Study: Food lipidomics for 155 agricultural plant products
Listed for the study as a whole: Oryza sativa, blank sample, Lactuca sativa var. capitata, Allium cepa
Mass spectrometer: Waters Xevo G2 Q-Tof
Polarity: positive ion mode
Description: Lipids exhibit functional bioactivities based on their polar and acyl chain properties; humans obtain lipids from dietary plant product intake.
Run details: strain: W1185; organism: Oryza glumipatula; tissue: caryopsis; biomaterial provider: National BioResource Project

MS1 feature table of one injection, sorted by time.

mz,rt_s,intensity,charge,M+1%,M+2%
255.163,4,8.8e2,-,-,-
170.129,4,1.7e3,-,-,-
139.046,4,9.4e2,-,-,-
241.143,4,8.4e2,-,-,-
239.165,4,7.9e2,-,-,-
205.087,5,1.1e3,-,-,-
229.143,5,1.3e3,-,-,-
391.284,5,9.7e2,-,-,-
255.158,5,8.8e2,-,-,-
213.114,5,1.1e3,-,-,-
267.160,5,7.5e2,-,-,-
156.111,5,6.5e2,-,-,-
157.085,6,1.0e3,-,-,-
285.170,6,7.4e2,-,-,-
246.173,6,8.0e2,1,26,-
171.151,6,1.4e3,-,-,-
255.160,6,1.0e3,-,-,-
234.132,6,6.1e2,-,-,-
253.180,7,6.3e2,-,-,-
251.162,7,6.1e2,-,-,-
197.119,7,1.1e3,-,-,-
267.118,7,8.1e2,-,-,-
181.125,7,6.6e2,-,-,-
165.091,7,6.5e2,-,-,-
244.156,7,7.2e2,-,-,-
188.963,7,7.3e2,-,-,-
153.096,7,7.2e2,-,-,-
215.126,7,6.0e2,-,-,-
197.116,8,7.0e2,-,-,-
223.095,8,6.4e2,-,-,-
271.160,8,9.0e2,-,-,-
103.954,8,7.9e2,-,-,-
269.178,8,9.4e2,-,-,-
269.246,9,1.2e3,-,-,-
213.148,9,8.0e2,-,-,-
304.177,9,6.9e2,-,-,-
267.161,9,7.6e2,-,-,-
241.148,9,8.0e2,-,-,-
262.166,10,9.8e2,-,-,-
225.149,10,8.5e2,-,-,-
101.061,10,7.4e2,-,-,-
179.107,10,7.2e2,-,-,-
257.135,10,6.1e2,-,-,-
253.144,10,1.3e3,-,-,-
103.958,10,6.7e2,-,-,-
193.127,10,6.1e2,-,-,-
195.124,10,6.0e2,-,-,-
246.166,11,1.2e3,-,-,-
169.123,11,6.4e2,-,-,-
195.103,11,6.3e2,-,-,-
153.085,11,6.2e2,-,-,-
271.148,11,1.1e3,-,-,-
139.051,11,1.1e3,-,-,-
171.149,11,1.1e3,-,-,-
171.105,11,9.7e2,-,-,-
197.155,11,6.5e2,-,-,-
213.112,11,1.5e3,-,-,-
157.118,11,6.4e2,-,-,-
255.161,11,1.1e3,-,-,-
239.126,11,7.2e2,-,-,-
205.089,11,6.7e2,-,-,-
109.065,11,5.9e2,-,-,-
260.149,12,1.2e3,-,-,-
227.199,12,1.2e3,-,-,-
251.184,12,8.9e2,-,-,-
209.120,12,7.4e2,-,-,-
195.135,12,1.1e3,-,-,-
119.089,12,8.1e2,-,-,-
295.194,12,7.4e2,-,-,-
304.174,12,7.4e2,-,-,-
237.184,12,6.3e2,-,-,-
193.124,12,6.2e2,-,-,-
199.175,12,7.1e2,-,-,-
272.151,12,6.7e2,-,-,-
274.163,12,1.1e3,-,-,-
169.119,12,8.8e2,-,-,-
269.178,12,6.0e2,-,-,-
246.169,13,1.0e3,-,-,-
1155.266,13,6.9e2,-,-,-
253.181,14,1.2e3,-,-,-
239.166,14,9.4e2,-,-,-
207.167,14,6.3e2,-,-,-
867.202,14,1.6e3,-,-,-
223.132,14,1.0e3,-,-,-
580.163,14,8.0e2,-,-,-
249.114,14,7.9e2,-,-,-
281.098,14,7.4e2,-,-,-
253.143,15,1.9e3,1,26,-
251.126,15,1.8e3,-,-,-
255.158,15,1.5e3,-,-,-
171.152,15,1.3e3,-,-,-
295.152,15,1.2e3,-,-,-
362.212,15,1.0e3,-,-,-
271.154,15,9.8e2,-,-,-
237.151,15,9.5e2,-,-,-
244.159,15,9.2e2,-,-,-
271.199,15,7.7e2,-,-,-
251.163,15,7.5e2,-,-,-
304.175,15,7.1e2,-,-,-
280.159,15,7.1e2,-,-,-
297.242,15,6.9e2,-,-,-
230.146,15,6.8e2,-,-,-
218.142,15,6.4e2,-,-,-
253.176,15,6.3e2,-,-,-
140.069,15,1.9e3,-,-,-
205.086,15,1.7e3,-,-,-
311.148,15,1.5e3,-,-,-
269.138,15,1.5e3,-,-,-
269.250,15,1.5e3,-,-,-
241.108,15,1.2e3,-,-,-
293.171,15,1.1e3,-,-,-
265.107,15,1.0e3,-,-,-
250.181,15,1.0e3,-,-,-
288.181,15,1.0e3,-,-,-
133.088,15,9.7e2,-,-,-
325.160,15,9.4e2,-,-,-
279.121,15,9.2e2,-,-,-
318.191,15,8.4e2,-,-,-
245.133,15,7.3e2,-,-,-
281.174,15,7.1e2,-,-,-
134.119,15,7.1e2,-,-,-
181.086,15,6.8e2,-,-,-
285.176,15,6.7e2,-,-,-
351.183,15,6.6e2,-,-,-
243.141,15,6.5e2,-,-,-
307.149,15,6.2e2,-,-,-
119.091,16,1.6e3,-,-,-
199.096,16,1.4e3,-,-,-
203.055,16,1.4e3,-,-,-
228.197,16,1.1e3,-,-,-
250.177,16,1.0e3,-,-,-
253.105,16,1.0e3,-,-,-
144.082,16,1.0e3,-,-,-
255.197,16,9.1e2,-,-,-
281.135,16,8.3e2,-,-,-
309.171,16,8.0e2,-,-,-
182.191,16,7.2e2,-,-,-
107.071,17,1.8e3,-,-,-
267.158,17,1.4e3,-,-,-
209.117,17,1.3e3,-,-,-
215.127,17,1.3e3,-,-,-
288.186,17,1.3e3,-,-,-
209.078,17,1.2e3,-,-,-
235.129,17,1.1e3,-,-,-
227.203,17,1.1e3,-,-,-
165.092,17,8.9e2,-,-,-
283.117,17,8.5e2,-,-,-
127.079,17,8.3e2,-,-,-
159.064,17,8.0e2,-,-,-
237.112,17,7.3e2,-,-,-
225.076,17,7.0e2,-,-,-
168.125,17,6.7e2,-,-,-
194.120,17,6.6e2,-,-,-
185.084,18,1.1e3,-,-,-
227.088,18,8.5e2,-,-,-
127.076,18,7.4e2,-,-,-
283.152,18,1.8e3,-,-,-
117.093,18,1.6e3,-,-,-
241.106,18,1.1e3,-,-,-
139.075,18,7.7e2,-,-,-
167.073,18,7.6e2,-,-,-
229.134,18,7.6e2,-,-,-
168.110,18,7.3e2,-,-,-
237.172,18,7.2e2,-,-,-
1155.273,18,6.2e2,-,-,-
167.109,19,1.8e3,-,-,-
141.093,19,1.4e3,-,-,-
227.097,19,7.5e2,-,-,-
171.102,19,1.7e3,-,-,-
323.141,19,1.1e3,-,-,-
172.137,19,6.5e2,-,-,-
171.066,19,5.9e2,-,-,-
867.212,19,1.6e3,-,-,-
143.071,19,9.4e2,-,-,-
159.103,19,8.6e2,-,-,-
114.092,19,8.6e2,-,-,-
249.165,19,7.9e2,-,-,-
199.133,19,7.8e2,-,-,-
173.119,19,7.0e2,-,-,-
304.169,19,6.4e2,-,-,-
146.061,19,6.2e2,-,-,-
207.160,19,1.3e3,-,-,-
251.130,19,8.0e2,-,-,-
155.071,19,6.3e2,-,-,-
156.113,20,1.2e3,-,-,-
293.203,20,7.4e2,-,-,-
101.061,20,6.1e2,-,-,-
258.170,20,6.1e2,-,-,-
225.150,20,1.4e3,-,-,-
195.101,20,1.2e3,-,-,-
151.112,20,1.1e3,-,-,-
880.262,20,1.0e3,-,-,-
121.102,20,7.7e2,-,-,-
123.118,20,6.8e2,-,-,-
230.140,20,6.1e2,-,-,-
156.118,20,6.0e2,-,-,-
185.118,20,1.8e3,-,-,-
157.088,20,1.6e3,-,-,-
260.153,20,1.3e3,-,-,-
243.124,20,8.1e2,-,-,-
115.077,20,7.9e2,-,-,-
868.209,20,6.9e2,-,-,-
200.164,20,6.7e2,-,-,-
209.155,21,1.5e3,-,-,-
241.144,21,1.3e3,-,-,-
215.166,21,1.1e3,-,-,-
187.098,21,1.1e3,-,-,-
244.154,21,9.1e2,-,-,-
107.072,21,8.4e2,-,-,-
235.132,21,7.4e2,-,-,-
179.108,21,6.8e2,-,-,-
269.177,21,1.1e3,-,-,-
176.074,21,9.8e2,-,-,-
234.131,21,7.9e2,-,-,-
173.117,21,6.8e2,-,-,-
213.116,21,1.4e3,-,-,-
151.107,21,1.3e3,-,-,-
183.138,21,6.9e2,-,-,-
239.165,21,6.9e2,-,-,-
269.137,22,1.1e3,-,-,-
267.122,22,8.4e2,-,-,-
149.098,22,7.3e2,-,-,-
139.115,22,6.3e2,-,-,-
265.201,22,6.2e2,-,-,-
273.175,22,6.2e2,-,-,-
277.128,22,1.8e3,-,-,-
229.145,22,1.7e3,-,-,-
257.139,22,9.2e2,-,-,-
304.177,22,8.1e2,-,-,-
109.103,22,6.9e2,-,-,-
318.186,22,6.1e2,-,-,-
262.166,22,1.1e3,-,-,-
200.169,22,6.9e2,-,-,-
172.152,22,6.6e2,-,-,-
286.961,22,6.1e2,-,-,-
281.169,22,6.0e2,-,-,-
151.117,22,1.4e3,-,-,-
225.115,22,1.1e3,-,-,-
169.123,22,1.1e3,-,-,-
187.094,22,7.1e2,-,-,-
267.164,22,7.1e2,-,-,-
244.159,23,9.2e2,-,-,-
176.069,23,7.0e2,-,-,-
139.112,23,6.5e2,-,-,-
221.153,23,6.4e2,-,-,-
237.151,23,1.2e3,-,-,-
230.136,23,1.1e3,-,-,-
209.158,23,9.6e2,-,-,-
276.146,23,9.3e2,-,-,-
197.154,23,8.2e2,-,-,-
227.196,23,7.2e2,-,-,-
246.136,23,6.2e2,-,-,-
195.128,24,1.1e3,-,-,-
241.145,24,8.6e2,-,-,-
302.197,24,8.6e2,-,-,-
215.127,24,7.8e2,-,-,-
245.139,24,7.2e2,-,-,-
239.129,24,1.5e3,-,-,-
274.168,24,7.3e2,-,-,-
286.166,24,6.7e2,-,-,-
111.082,24,6.6e2,-,-,-
173.084,24,6.6e2,-,-,-
223.136,24,6.5e2,-,-,-
169.127,24,1.3e3,-,-,-
188.958,24,1.2e3,-,-,-
214.183,24,9.4e2,-,-,-
246.175,24,7.5e2,-,-,-
255.122,24,7.3e2,-,-,-
295.224,24,7.2e2,-,-,-
209.119,25,1.2e3,-,-,-
190.962,25,1.2e3,-,-,-
139.051,25,1.1e3,-,-,-
225.111,25,1.0e3,-,-,-
212.166,25,1.0e3,-,-,-
211.097,25,1.0e3,-,-,-
239.167,25,8.8e2,-,-,-
285.170,25,8.6e2,-,-,-
141.089,25,8.3e2,-,-,-
182.194,25,6.5e2,-,-,-
293.175,25,6.3e2,-,-,-
290.168,25,6.1e2,-,-,-
246.170,25,8.4e2,-,-,-
213.151,25,1.3e3,-,-,-
250.178,25,7.9e2,-,-,-
256.157,25,7.3e2,-,-,-
277.139,25,7.3e2,-,-,-
266.169,25,7.1e2,-,-,-
318.189,25,6.2e2,-,-,-
181.125,25,1.2e3,-,-,-
163.074,25,1.0e3,-,-,-
288.181,25,9.5e2,1,29,-
228.164,25,9.2e2,-,-,-
251.128,25,9.0e2,-,-,-
391.286,25,8.8e2,-,-,-
348.275,25,7.8e2,-,-,-
229.105,25,6.4e2,-,-,-
223.133,26,7.6e2,-,-,-
353.229,26,6.1e2,-,-,-
239.162,26,9.6e2,-,-,-
195.139,27,1.4e3,-,-,-
260.152,27,1.2e3,-,-,-
199.096,27,7.0e2,-,-,-
239.128,28,1.3e3,-,-,-
211.172,28,1.1e3,-,-,-
193.157,28,1.0e3,-,-,-
225.115,28,9.6e2,-,-,-
175.151,28,7.0e2,-,-,-
258.128,28,6.1e2,-,-,-
241.184,28,6.1e2,-,-,-
177.057,28,7.6e2,-,-,-
165.095,28,6.0e2,-,-,-
213.112,29,1.7e3,-,-,-
199.184,29,1.2e3,-,-,-
225.182,29,6.4e2,-,-,-
170.127,29,1.1e3,-,-,-
171.104,29,1.1e3,-,-,-
246.173,29,1.1e3,-,-,-
199.178,29,1.1e3,-,-,-
296.222,29,6.8e2,-,-,-
237.185,29,6.6e2,-,-,-
228.132,30,7.2e2,-,-,-
269.249,30,1.1e3,-,-,-
225.153,30,9.6e2,-,-,-
204.127,30,6.7e2,-,-,-
272.151,30,6.7e2,-,-,-
271.230,30,6.2e2,-,-,-
155.106,31,1.2e3,-,-,-
277.145,31,8.6e2,-,-,-
227.171,31,7.1e2,-,-,-
129.102,31,6.8e2,-,-,-
274.169,31,6.1e2,-,-,-
304.174,31,1.2e3,-,-,-
213.147,31,9.8e2,-,-,-
185.114,31,8.6e2,-,-,-
223.130,31,8.1e2,-,-,-
295.226,31,7.4e2,-,-,-
197.152,32,1.3e3,-,-,-
391.285,32,8.0e2,-,-,-
277.182,32,7.4e2,-,-,-
227.204,32,6.6e2,-,-,-
276.175,32,6.3e2,-,-,-
262.164,32,1.0e3,-,-,-
267.121,32,8.3e2,-,-,-
139.080,32,6.8e2,-,-,-
223.165,32,6.4e2,-,-,-
309.214,32,6.3e2,-,-,-
251.183,32,1.0e3,-,-,-
237.151,32,8.5e2,-,-,-
257.143,32,8.0e2,-,-,-
163.133,32,7.9e2,-,-,-
184.104,32,7.6e2,-,-,-
253.184,32,7.2e2,-,-,-
259.157,32,6.8e2,-,-,-
244.162,32,6.2e2,-,-,-
117.091,32,6.1e2,-,-,-
171.105,32,9.8e2,-,-,-
244.150,32,9.2e2,-,-,-
211.091,32,8.8e2,-,-,-
267.165,32,8.3e2,-,-,-
171.155,33,1.2e3,-,-,-
269.138,33,8.1e2,-,-,-
195.105,33,8.0e2,-,-,-
211.166,33,7.9e2,-,-,-
204.139,33,7.0e2,-,-,-
137.097,33,8.4e2,-,-,-
272.187,33,6.9e2,-,-,-
272.150,33,6.7e2,-,-,-
271.195,33,6.7e2,-,-,-
391.282,33,1.1e3,-,-,-
237.115,33,7.0e2,-,-,-
143.071,33,7.9e2,-,-,-
265.142,33,6.6e2,-,-,-
213.150,34,1.1e3,-,-,-
195.141,34,9.8e2,-,-,-
274.166,34,9.8e2,-,-,-
195.101,34,6.3e2,-,-,-
228.129,34,6.1e2,-,-,-
246.172,34,1.1e3,-,-,-
285.176,34,6.3e2,-,-,-
213.115,34,1.3e3,-,-,-
190.963,34,1.2e3,-,-,-
188.949,34,1.0e3,-,-,-
215.129,34,7.8e2,-,-,-
255.162,34,1.7e3,-,-,-
197.151,34,6.4e2,-,-,-
269.248,35,1.0e3,-,-,-
267.156,35,1.0e3,-,-,-
253.150,35,9.5e2,-,-,-
227.202,35,6.0e2,-,-,-
171.148,35,1.7e3,-,-,-
185.110,35,7.5e2,-,-,-
251.193,35,6.1e2,-,-,-
169.121,35,1.1e3,-,-,-
244.158,35,1.1e3,-,-,-
205.090,35,9.3e2,-,-,-
327.013,35,6.3e2,-,-,-
205.085,35,1.2e3,-,-,-
115.075,35,8.1e2,-,-,-
185.116,35,7.4e2,-,-,-
139.077,35,7.1e2,-,-,-
